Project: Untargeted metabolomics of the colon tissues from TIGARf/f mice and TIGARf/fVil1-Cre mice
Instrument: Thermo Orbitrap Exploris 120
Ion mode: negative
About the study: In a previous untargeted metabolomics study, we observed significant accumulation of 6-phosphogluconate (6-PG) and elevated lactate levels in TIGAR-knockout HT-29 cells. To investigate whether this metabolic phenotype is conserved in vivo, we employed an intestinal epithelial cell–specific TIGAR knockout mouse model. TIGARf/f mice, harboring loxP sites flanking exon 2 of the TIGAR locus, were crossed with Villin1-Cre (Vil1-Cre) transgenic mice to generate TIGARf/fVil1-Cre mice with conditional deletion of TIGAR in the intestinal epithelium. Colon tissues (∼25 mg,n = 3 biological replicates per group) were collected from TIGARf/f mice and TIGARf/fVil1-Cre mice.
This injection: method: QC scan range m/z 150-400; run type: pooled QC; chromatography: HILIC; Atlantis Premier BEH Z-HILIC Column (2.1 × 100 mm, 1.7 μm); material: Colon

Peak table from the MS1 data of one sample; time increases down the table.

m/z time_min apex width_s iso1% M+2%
256.9378 9.30 3.4e3 5 - -
283.2276 9.30 3.3e3 4 - -
210.1499 9.31 2.8e4 52 - -
168.9988 9.31 2.2e4 162 - -
212.1373 9.31 1.6e4 58 - -
159.9390 9.31 1.5e4 36 - -
302.9871 9.31 5.6e3 65 - -
199.0975 9.31 5.5e3 85 - -
206.1630 9.31 5.4e3 44 - -
397.2255 9.31 5.1e3 43 - -
202.9063 9.31 4.1e3 12 - -
158.0823 9.31 4.0e3 12 - -
374.8662 9.31 3.8e3 4 - -
296.9777 9.31 3.8e3 4 - -
328.9010 9.31 3.5e3 12 - -
219.8751 9.31 3.5e3 4 - -
265.9038 9.32 1.7e4 42 - -
378.1533 9.32 7.9e3 45 - -
381.2307 9.32 7.4e3 41 - -
339.9268 9.32 6.4e3 36 - -
234.9209 9.32 5.6e3 30 - -
278.9973 9.32 5.5e3 50 - -
177.0921 9.32 5.3e3 48 - -
362.9697 9.32 5.0e3 51 - -
154.0873 9.32 4.6e3 17 - -
176.8951 9.32 4.2e3 10 - -
313.2384 9.32 4.1e3 5 - -
173.0456 9.32 3.5e3 8 - -
254.9609 9.33 2.0e4 67 - -
196.1342 9.33 1.7e4 47 - -
337.2056 9.33 9.8e3 47 - -
234.1579 9.33 6.8e3 58 - -
196.9356 9.33 5.9e3 27 - -
344.9315 9.33 5.7e3 69 - -
180.0665 9.33 4.9e3 35 - -
321.2098 9.33 3.4e3 8 - -
200.1290 9.33 3.4e3 11 - -
221.1547 9.33 2.7e4 60 - -
298.2468 9.33 5.4e3 57 - -
166.0144 9.33 4.9e3 50 - -
168.1475 9.33 4.7e3 19 - -
211.1531 9.33 4.4e3 11 - -
264.9261 9.33 3.9e3 11 - -
240.8706 9.33 3.6e3 4 - -
317.2121 9.33 3.3e3 3 - -
271.2278 9.34 2.0e4 49 - -
257.2394 9.34 1.4e4 49 - -
258.9321 9.34 8.6e3 65 - -
301.9229 9.34 4.9e3 14 - -
215.1651 9.34 4.8e3 12 - -
292.0941 9.34 4.7e3 15 - -
220.1788 9.34 4.3e3 10 - -
339.8836 9.34 4.2e3 16 - -
187.0975 9.34 3.8e3 15 - -
213.0783 9.35 1.7e4 93 - -
384.9455 9.35 1.2e4 24 - -
327.2541 9.35 7.8e3 45 - -
200.1735 9.35 6.9e3 36 - -
360.9448 9.35 5.7e3 36 - -
165.8944 9.35 3.9e3 11 - -
154.9936 9.35 3.9e3 3 - -
293.0030 9.36 1.5e4 131 - -
389.2899 9.36 1.2e4 55 - -
193.0093 9.36 3.6e3 4 - -
308.8968 9.36 3.5e3 5 - -
315.8934 9.36 3.4e3 11 - -
385.0128 9.37 5.4e3 10 - -
259.9084 9.37 4.0e3 7 - -
168.0312 9.37 3.8e3 4 - -
225.1690 9.38 6.4e3 42 - -
212.9074 9.38 4.7e3 71 - -
310.9719 9.38 4.6e3 8 - -
270.2074 9.38 4.4e3 11 - -
268.9613 9.38 3.8e3 4 - -
316.9210 9.39 1.3e4 36 - -
226.8012 9.39 1.0e4 41 - -
173.8824 9.39 1.0e4 22 - -
341.0540 9.39 7.4e3 36 - -
256.1918 9.39 6.7e3 29 - -
220.1469 9.39 5.5e3 52 - -
267.2328 9.39 5.3e3 39 - -
241.9424 9.39 4.5e3 11 - -
197.1181 9.39 4.5e3 23 - -
192.8562 9.39 3.8e3 5 - -
221.0818 9.39 3.5e3 4 - -
349.2411 9.40 1.9e4 43 - -
206.9215 9.40 1.4e4 47 - -
152.9113 9.40 1.3e4 28 - -
256.9611 9.40 9.5e3 28 - -
373.0444 9.40 7.6e3 56 - -
396.1453 9.40 7.3e3 40 - -
239.0673 9.40 6.6e3 44 - -
196.8530 9.40 5.7e3 13 - -
240.1605 9.40 5.3e3 50 - -
169.0503 9.40 4.7e3 8 - -
377.8984 9.40 4.2e3 11 - -
322.9934 9.40 4.0e3 3 - -
241.1444 9.41 2.1e4 70 - -
228.1605 9.41 1.9e4 31 - -
265.0748 9.41 1.5e4 56 - -
159.8869 9.41 1.5e4 29 - -
265.1480 9.41 1.5e4 45 - -
214.1448 9.41 1.5e4 30 - -
353.3056 9.41 1.0e4 45 - -
335.1476 9.41 8.6e3 36 - -
338.1223 9.41 6.0e3 31 - -
351.1837 9.41 5.9e3 31 - -
224.0408 9.41 5.3e3 52 - -
206.1550 9.41 4.7e3 19 - -
168.8409 9.41 3.9e3 5 - -
329.9877 9.41 3.8e3 7 - -
213.1133 9.41 3.8e3 6 - -
335.0802 9.41 3.6e3 4 - -
225.1860 9.41 3.4e3 11 - -
297.1530 9.41 2.0e4 47 - -
384.9380 9.41 1.4e4 98 - -
269.1394 9.41 1.1e4 41 - -
199.9016 9.41 7.4e3 22 - -
361.9200 9.41 6.9e3 20 - -
327.1800 9.41 6.5e3 40 - -
371.9050 9.41 5.3e3 42 - -
321.1010 9.41 5.0e3 40 - -
227.1078 9.41 4.9e3 10 - -
306.0619 9.41 4.6e3 7 - -
317.9178 9.41 4.6e3 15 - -
271.9360 9.41 4.3e3 5 - -
393.8429 9.41 4.1e3 12 - -
378.9804 9.42 1.8e4 72 - -
374.8793 9.42 1.7e4 32 - -
216.8802 9.42 1.5e4 21 - -
213.1858 9.42 1.3e4 49 - -
249.8917 9.42 7.0e3 25 - -
254.2207 9.42 6.7e3 45 - -
279.9174 9.42 5.8e3 34 - -
223.8724 9.42 5.4e3 25 - -
180.9254 9.42 5.2e3 14 - -
233.9241 9.42 5.1e3 23 - -
155.0714 9.42 4.9e3 23 - -
252.8985 9.42 4.5e3 12 - -
156.9908 9.42 4.2e3 9 - -
242.9861 9.42 4.2e3 6 - -
185.0819 9.42 4.1e3 5 - -
283.2279 9.42 3.5e3 8 - -
194.0823 9.42 3.4e3 3 - -
270.1346 9.43 1.3e4 64 - -
169.8339 9.43 1.0e4 25 - -
365.2669 9.43 9.4e3 38 - -
218.8763 9.43 9.0e3 16 - -
166.9936 9.43 8.7e3 235 - -
159.1025 9.43 7.9e3 28 - -
285.2708 9.43 7.8e3 47 - -
299.0264 9.43 6.9e3 58 - -
292.8913 9.43 6.2e3 35 - -
291.0633 9.43 4.5e3 8 - -
158.8708 9.43 4.3e3 16 - -
286.8833 9.43 3.6e3 5 - -
247.8922 9.44 1.9e4 22 - -
206.9745 9.44 7.6e3 42 - -
248.1403 9.44 6.7e3 53 - -
257.9356 9.44 6.2e3 35 - -
217.8359 9.44 4.7e3 15 - -
226.1448 9.44 4.5e3 43 - -
313.1646 9.44 4.4e3 28 - -
272.2312 9.44 4.2e3 4 - -
318.2883 9.44 4.2e3 9 - -
317.9022 9.44 4.2e3 6 - -
396.2177 9.44 3.8e3 4 - -
248.1657 9.44 3.5e3 8 - -
301.9229 9.44 3.5e3 2 - -
390.2938 9.44 3.4e3 7 - -
289.9021 9.45 2.5e4 37 - -
171.1389 9.45 1.8e4 62 - -
297.2797 9.45 1.1e4 45 - -
314.9284 9.45 1.1e4 46 - -
225.1496 9.45 9.3e3 47 - -
353.8812 9.45 5.7e3 39 - -
385.0129 9.45 5.5e3 3 - -
254.1397 9.45 5.4e3 10 - -
168.9738 9.45 4.6e3 4 - -
165.0340 9.45 4.1e3 7 - -
170.8875 9.45 3.9e3 8 - -
293.1377 9.45 3.8e3 4 - -
291.0073 9.45 3.7e3 3 - -
156.9123 9.45 3.5e3 6 - -
325.2749 9.45 3.4e3 10 - -
384.9196 9.45 3.3e3 5 - -
337.2362 9.46 2.7e4 43 - -
154.0636 9.46 2.5e4 59 - -
224.8035 9.46 1.5e4 28 - -
167.8368 9.46 7.5e3 17 - -
246.8955 9.46 7.2e3 21 - -
278.9391 9.46 6.4e3 22 - -
262.9131 9.46 6.2e3 34 - -
347.8602 9.46 5.6e3 30 - -
257.2121 9.46 4.4e3 10 - -
187.0611 9.46 4.4e3 3 - -
323.8884 9.46 3.6e3 3 - -
173.1182 9.47 2.3e4 40 - -
195.1390 9.47 2.2e4 64 - -
336.9099 9.47 1.9e4 35 - -
